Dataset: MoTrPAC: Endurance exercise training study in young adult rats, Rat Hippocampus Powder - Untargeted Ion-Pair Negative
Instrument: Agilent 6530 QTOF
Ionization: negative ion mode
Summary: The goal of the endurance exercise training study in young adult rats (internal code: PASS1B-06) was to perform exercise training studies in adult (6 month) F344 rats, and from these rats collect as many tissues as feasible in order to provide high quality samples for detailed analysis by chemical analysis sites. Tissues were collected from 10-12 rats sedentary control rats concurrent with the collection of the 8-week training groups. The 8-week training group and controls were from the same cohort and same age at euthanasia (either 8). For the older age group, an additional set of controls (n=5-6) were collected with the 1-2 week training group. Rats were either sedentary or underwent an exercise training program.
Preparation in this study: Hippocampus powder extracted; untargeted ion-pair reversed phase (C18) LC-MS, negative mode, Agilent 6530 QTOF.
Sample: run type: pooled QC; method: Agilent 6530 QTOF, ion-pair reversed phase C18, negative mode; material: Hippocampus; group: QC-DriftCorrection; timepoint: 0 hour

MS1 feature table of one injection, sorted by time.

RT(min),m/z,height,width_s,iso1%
10.38,1013.116,1.1e3,7,-
10.38,802.063,1.1e3,11,-
10.40,650.147,4.4e3,7,-
10.40,593.159,4.4e3,4,24
10.40,1078.168,4.4e3,5,40
10.40,403.008,3.7e3,11,35
10.40,1056.185,3.4e3,6,49
10.40,289.068,3.3e3,6,-
10.40,941.213,3.3e3,5,41
10.40,730.112,2.8e3,8,35
10.40,1015.161,2.7e3,6,40
10.40,96.009,2.6e3,5,-
10.40,146.046,2.5e3,5,-
10.40,991.135,2.4e3,7,40
10.40,963.194,1.9e3,5,46
10.40,401.056,1.3e3,10,-
10.40,70.078,1.1e3,8,-
10.40,711.078,1.0e3,6,-
10.40,407.070,1.0e3,5,-
10.40,690.092,9.6e2,4,-
10.40,820.323,9.3e2,6,-
10.41,347.048,4.2e3,7,-
10.41,667.106,3.5e3,6,34
10.41,749.114,3.4e3,6,45
10.41,388.061,3.4e3,7,-
10.41,410.043,3.0e3,6,-
10.41,949.212,2.9e3,6,59
10.41,128.036,2.8e3,5,-
10.41,665.063,2.5e3,8,30
10.41,727.132,2.5e3,6,34
10.41,1158.134,2.5e3,6,-
10.41,933.247,2.4e3,5,56
10.41,1188.444,2.3e3,6,42
10.41,976.219,1.9e3,7,-
10.41,997.179,1.5e3,6,-
10.41,771.095,1.5e3,6,-
10.41,95.350,1.4e3,5,-
10.41,848.057,1.3e3,10,62
10.41,67.996,1.2e3,6,-
10.41,1180.114,1.2e3,6,60
10.41,1174.128,1.1e3,5,54
10.41,729.073,1.1e3,4,-
10.41,862.370,1.0e3,7,-
10.41,1072.171,9.9e2,4,-
10.41,95.445,9.8e2,7,-
10.41,550.108,9.5e2,6,-
10.41,226.037,9.4e2,6,-
10.43,68.328,3.1e3,6,-
10.43,1075.185,2.9e3,6,38
10.43,832.062,2.9e3,7,35
10.43,68.245,2.5e3,8,-
10.43,68.078,1.9e3,7,-
10.43,1100.149,1.8e3,6,42
10.43,998.199,1.7e3,6,-
10.43,643.080,1.6e3,8,-
10.43,1097.177,1.4e3,6,60
10.43,68.411,1.4e3,7,-
10.43,1166.461,1.3e3,6,90
10.43,854.043,1.2e3,6,-
10.43,1037.141,1.1e3,8,-
10.45,68.162,2.8e3,7,-
10.45,823.151,1.3e3,6,-
10.45,69.994,1.1e3,8,-
10.45,812.149,1.1e3,8,-
10.45,1035.163,9.5e2,8,-
10.46,1191.659,3.5e3,16,73
10.46,790.166,2.5e3,9,35
10.46,1013.177,2.3e3,8,47
10.46,605.109,1.2e3,6,-
10.48,1114.211,4.6e3,4,41
10.48,587.096,3.2e3,8,29
10.48,743.025,1.1e3,13,-
10.50,172.991,1.4e3,5,-
10.51,693.189,3.6e3,5,30
10.51,671.206,2.2e3,8,-
10.51,709.090,1.8e3,8,-
10.51,854.121,1.6e3,7,-
10.51,833.106,1.2e3,5,-
10.51,609.078,1.0e3,6,-
10.53,830.191,2.9e3,6,37
10.53,695.281,2.7e3,7,46
10.53,1194.136,1.0e3,8,-
10.53,603.102,9.4e2,4,-
10.55,991.086,3.2e3,5,35
10.55,874.153,2.4e3,5,29
10.55,1081.381,2.4e3,5,79
10.55,191.020,2.0e3,7,-
10.55,937.150,1.8e3,6,44
10.55,1013.061,1.6e3,5,-
10.55,692.195,1.3e3,5,-
10.55,512.115,1.3e3,9,-
10.55,1035.045,1.1e3,5,-
10.55,675.986,1.1e3,9,-
10.55,591.144,1.0e3,7,-
10.56,795.260,3.6e3,7,49
10.56,569.025,2.7e3,8,31
10.56,798.235,2.4e3,6,49
10.56,654.005,2.0e3,6,-
10.56,883.214,1.3e3,5,46
10.56,877.259,1.1e3,4,-
10.56,738.983,9.9e2,6,-
10.56,880.236,9.4e2,7,-
10.56,600.066,9.4e2,7,-
10.58,509.141,3.4e3,7,30
10.58,610.112,1.1e3,10,-
10.60,515.089,1.6e3,8,-
10.60,410.142,1.0e3,9,-
10.63,622.991,3.0e3,7,28
10.63,707.970,1.9e3,6,-
10.63,685.986,1.8e3,5,-
10.63,1152.004,1.0e3,4,-
10.65,708.123,3.3e3,6,39
10.65,665.154,2.3e3,14,40
10.65,792.946,1.4e3,6,-
10.65,645.011,1.2e3,8,-
10.65,878.079,1.1e3,6,-
10.65,771.115,1.1e3,8,-
10.65,730.099,9.4e2,9,-
10.66,793.099,1.6e3,6,44
10.66,521.983,1.1e3,15,-
10.69,976.087,1.6e3,6,45
10.71,891.109,2.9e3,6,33
10.71,828.113,2.0e3,7,65
10.71,497.065,1.8e3,5,29
10.71,1057.155,1.7e3,7,55
10.71,869.127,1.5e3,7,36
10.71,771.069,1.4e3,6,-
10.73,1035.173,3.1e3,7,30
10.73,910.114,1.4e3,4,-
10.78,638.030,2.4e3,8,35
10.78,621.037,2.0e3,10,-
10.79,342.044,1.9e3,9,-
10.79,729.059,1.8e3,5,-
10.79,1127.201,1.4e3,4,-
10.79,1096.578,1.1e3,6,58
10.81,707.077,4.4e3,6,25
10.81,1006.165,3.2e3,5,42
10.81,1028.147,2.8e3,5,55
10.81,1050.126,2.6e3,5,56
10.81,1072.112,1.8e3,4,-
10.81,751.041,1.2e3,6,-
10.81,981.080,1.2e3,6,-
10.83,302.052,2.6e3,6,-
10.83,432.126,1.3e3,4,-
10.83,667.123,1.1e3,6,-
10.83,1170.107,9.4e2,5,-
10.84,1192.090,2.5e3,6,64
10.84,755.076,2.0e3,7,-
10.84,827.054,9.4e2,9,-
10.86,893.003,3.3e3,7,29
10.88,1034.967,3.9e3,6,34
10.88,1012.984,3.9e3,6,27
10.88,1056.947,2.5e3,8,28
10.88,914.987,1.5e3,7,52
10.89,549.953,1.7e3,10,-
10.89,634.931,1.4e3,7,-
10.91,612.948,2.4e3,9,-
10.91,1078.929,1.3e3,7,-
10.91,719.907,1.0e3,9,-
10.93,587.979,9.6e2,11,-
10.94,674.028,2.0e3,7,-
10.96,768.181,1.6e3,7,39
11.04,663.045,1.2e3,8,-
11.14,462.190,9.8e2,14,-
11.19,84.991,2.1e3,7,-
11.19,459.194,1.3e3,7,-
11.21,194.989,2.8e3,6,-
11.21,178.977,2.6e3,6,-
11.21,130.993,1.9e3,7,-
11.21,443.182,1.6e3,9,-
11.21,327.199,1.5e3,7,-
11.21,161.914,1.2e3,5,-
11.23,241.010,1.6e3,8,-
11.23,945.134,1.4e3,5,43
11.23,395.149,1.4e3,16,-
11.24,1146.068,2.9e3,11,54
11.26,226.994,2.0e3,11,-
11.28,1104.148,1.1e3,5,63
11.28,1094.662,9.4e2,7,-
11.29,132.924,2.8e3,36,-
11.29,112.986,2.2e3,8,-
11.29,838.128,2.0e3,6,23
11.29,1082.166,1.9e3,6,94
11.29,1109.123,1.4e3,5,53
11.29,1131.102,1.4e3,6,-
11.29,1129.094,1.3e3,8,-
11.31,377.189,1.3e3,9,-
11.31,1149.077,1.1e3,8,-
11.31,99.925,9.5e2,5,-
11.36,1084.294,9.8e2,8,51
11.38,999.317,1.8e3,9,48
11.38,930.024,1.5e3,6,-
11.38,892.071,1.1e3,7,-
11.38,1106.277,9.7e2,7,64
11.39,908.042,1.4e3,8,-
11.39,1015.000,1.1e3,6,-
11.43,115.921,2.3e3,18,-
11.43,505.986,9.7e2,10,-
11.48,830.099,2.4e3,6,35
11.49,432.179,1.3e3,6,-
11.53,372.214,2.6e3,8,-
11.53,913.916,1.3e3,4,40
11.54,366.265,3.1e3,9,26
11.54,100.934,1.5e3,28,-
11.54,910.148,1.2e3,7,32
11.54,231.943,1.2e3,18,-
11.54,400.329,9.4e2,11,-
11.56,339.301,1.6e3,9,-
11.56,612.250,1.1e3,6,-
11.56,611.143,1.0e3,6,-
11.58,919.023,9.4e2,8,-
11.59,399.322,1.9e3,9,43
11.64,168.989,2.1e3,8,-
11.69,477.184,2.2e3,9,-
11.76,201.023,1.6e3,4,-
11.81,357.312,1.4e3,8,30
11.83,259.001,1.0e3,20,-
11.86,485.335,1.2e3,12,-
11.89,231.943,1.2e3,9,-
11.91,339.302,4.0e3,7,-
11.91,244.986,2.1e3,9,-
11.93,161.914,1.1e3,15,-
11.94,180.990,1.4e3,13,-
11.94,486.876,1.2e3,36,-
11.96,316.921,1.9e3,52,-
11.96,1166.696,1.3e3,33,-
11.96,340.306,1.2e3,6,-
11.96,509.189,1.2e3,11,-
12.03,571.855,1.6e3,16,-
12.03,1081.719,1.5e3,37,-
12.04,741.809,1.8e3,36,-
12.04,808.599,1.4e3,17,-
12.04,305.022,9.5e2,28,-
12.06,656.831,1.6e3,36,-
12.08,826.787,1.9e3,27,-
12.08,401.899,1.6e3,30,-
12.08,377.191,1.1e3,11,-
12.11,432.272,2.6e3,10,34
12.11,231.944,1.5e3,15,-
12.13,1141.343,3.3e3,7,54
12.13,836.150,1.1e3,6,-
12.14,1163.325,1.9e3,6,71
12.16,911.764,1.8e3,35,-
12.16,730.620,1.2e3,7,-
12.18,996.740,1.8e3,29,-
12.19,469.029,1.9e3,9,-
12.19,472.004,1.1e3,26,-
12.21,551.033,1.3e3,13,-
12.21,554.005,1.2e3,13,-
12.23,387.026,1.1e3,9,-
12.23,143.992,9.6e2,29,-
12.24,627.019,1.5e3,16,-
12.26,463.012,3.3e3,10,-
12.26,389.241,1.2e3,8,-
12.26,217.003,1.0e3,15,-
12.26,119.036,1.0e3,10,-
12.26,219.978,9.6e2,7,-
12.27,545.016,2.6e3,11,-
12.27,587.009,1.4e3,22,-
12.27,422.998,1.3e3,7,-
12.27,427.357,1.1e3,8,-
12.27,671.985,1.1e3,8,-
12.29,547.990,1.7e3,7,-
12.29,669.008,1.4e3,13,-
12.29,629.994,1.3e3,9,-
12.29,425.971,1.1e3,8,-
12.29,550.961,1.0e3,9,-
12.29,374.992,9.7e2,7,-
12.29,427.353,9.4e2,12,-
12.31,430.329,1.5e3,12,-
12.31,583.962,1.2e3,7,-
12.31,498.985,1.0e3,11,-
12.31,541.974,9.6e2,6,-
12.32,465.987,1.6e3,18,-
12.32,538.999,1.2e3,13,-
12.32,276.993,1.1e3,18,-
12.34,621.003,1.3e3,7,-
12.34,507.976,1.2e3,16,-
12.34,456.996,1.0e3,10,-
12.36,505.001,1.9e3,19,-
12.36,589.979,1.4e3,13,-
12.36,662.989,1.2e3,13,-
12.37,225.927,2.9e3,15,-
12.37,580.988,1.1e3,13,-
12.46,414.261,2.4e3,7,27
12.56,294.984,1.4e3,6,-
12.56,395.882,9.5e2,6,-
12.61,633.031,9.4e2,18,-
12.62,512.269,1.3e3,6,-
12.66,735.792,1.0e3,12,-
12.67,484.376,1.2e3,8,-
12.72,820.769,1.2e3,21,-
12.79,990.723,1.0e3,43,-
12.81,577.031,9.5e2,16,-
12.82,387.026,1.1e3,24,-
12.82,629.034,1.0e3,14,-
12.82,643.036,9.4e2,8,-
12.84,554.007,1.2e3,39,-
12.84,474.235,1.2e3,9,-
12.84,431.287,1.1e3,8,-
12.84,767.034,1.1e3,6,-
12.89,425.339,1.2e3,10,-
12.89,545.018,9.6e2,21,-
12.91,741.035,1.2e3,19,-
12.91,699.058,1.1e3,10,-
12.91,753.040,9.8e2,9,-
12.92,709.026,1.4e3,16,-
12.92,727.022,1.3e3,10,-
12.92,647.039,1.3e3,21,-
12.92,797.040,1.1e3,12,-
12.92,601.025,9.7e2,7,-
12.94,659.032,1.2e3,9,-
12.94,679.048,1.1e3,6,-
12.94,773.047,1.1e3,9,-
12.94,603.035,1.0e3,13,-
12.94,683.034,1.0e3,13,-
12.96,593.025,1.3e3,7,-
12.96,763.052,1.3e3,15,-
12.97,587.019,1.3e3,23,-
12.97,677.038,1.2e3,15,-
12.97,161.914,1.0e3,36,-
12.97,561.036,9.4e2,9,-
12.97,859.058,9.4e2,9,-
12.99,558.329,2.4e3,10,33
12.99,821.049,1.2e3,9,-
12.99,428.279,1.1e3,6,-
12.99,653.040,1.1e3,20,-
12.99,595.999,1.1e3,11,-
13.01,639.027,1.5e3,15,-
13.01,627.034,1.5e3,14,-
13.01,615.041,1.3e3,7,-
13.01,609.037,1.3e3,6,-
13.01,663.028,1.2e3,5,-
13.01,805.042,1.1e3,13,-
13.01,779.041,1.0e3,11,-
13.01,555.354,9.4e2,10,-
13.02,761.043,1.3e3,13,-
13.02,643.040,1.0e3,7,-
13.02,679.034,1.0e3,4,-
13.02,731.045,9.9e2,11,-
13.06,695.038,1.4e3,5,-
13.06,673.039,1.4e3,15,-
13.06,551.025,1.1e3,8,-
13.06,855.045,1.1e3,4,-
13.06,873.047,1.1e3,15,-
13.07,685.035,1.5e3,19,-
13.07,605.023,1.2e3,11,-
13.07,837.030,1.2e3,12,-
13.07,539.361,1.2e3,4,-
13.07,733.048,1.1e3,25,-
13.09,727.034,1.6e3,18,-
13.09,607.038,1.5e3,11,-
13.09,767.027,1.3e3,7,-
13.09,621.032,1.1e3,23,-
13.09,401.338,1.1e3,18,-
13.11,711.039,1.2e3,14,-
13.11,597.032,1.0e3,8,-
13.11,511.023,9.9e2,13,-
13.11,567.030,9.9e2,7,-
13.12,705.034,1.4e3,16,-
13.12,613.033,1.4e3,30,-
13.12,731.034,1.4e3,19,-
13.12,743.042,1.4e3,10,-
13.12,577.035,1.3e3,24,-
13.12,595.027,1.3e3,16,-
13.12,915.050,1.1e3,15,-
13.14,861.052,1.5e3,7,-
13.14,723.044,1.5e3,13,-
13.14,751.044,1.5e3,21,-
13.14,657.031,1.5e3,10,-
13.14,579.032,1.3e3,12,-
13.14,605.043,1.2e3,8,-
13.14,583.030,1.0e3,23,-
13.14,911.035,9.6e2,13,-
13.14,770.032,9.3e2,7,-
13.16,356.172,2.7e3,7,-
13.16,293.176,2.4e3,6,-
13.16,378.154,2.2e3,5,-
13.16,375.179,1.8e3,8,-
13.16,717.049,1.6e3,10,-
13.16,803.043,1.3e3,10,63
13.16,809.038,1.3e3,13,-
13.16,653.033,1.2e3,10,-
13.16,887.043,1.1e3,17,-
13.16,883.036,1.0e3,10,-
13.16,863.053,1.0e3,11,-
13.16,638.025,1.0e3,14,-
13.16,463.132,1.0e3,5,-
13.17,687.042,1.9e3,20,-
13.17,761.031,1.5e3,8,-
13.17,753.050,1.4e3,10,-
13.17,655.040,1.4e3,9,-
13.17,819.042,1.3e3,5,-
13.17,863.041,1.2e3,18,-
13.17,893.051,1.0e3,16,-
13.17,513.994,1.0e3,24,-
13.17,668.027,9.7e2,15,-
13.19,675.045,1.9e3,10,-
13.19,695.031,1.6e3,12,-
13.19,569.023,1.3e3,10,-
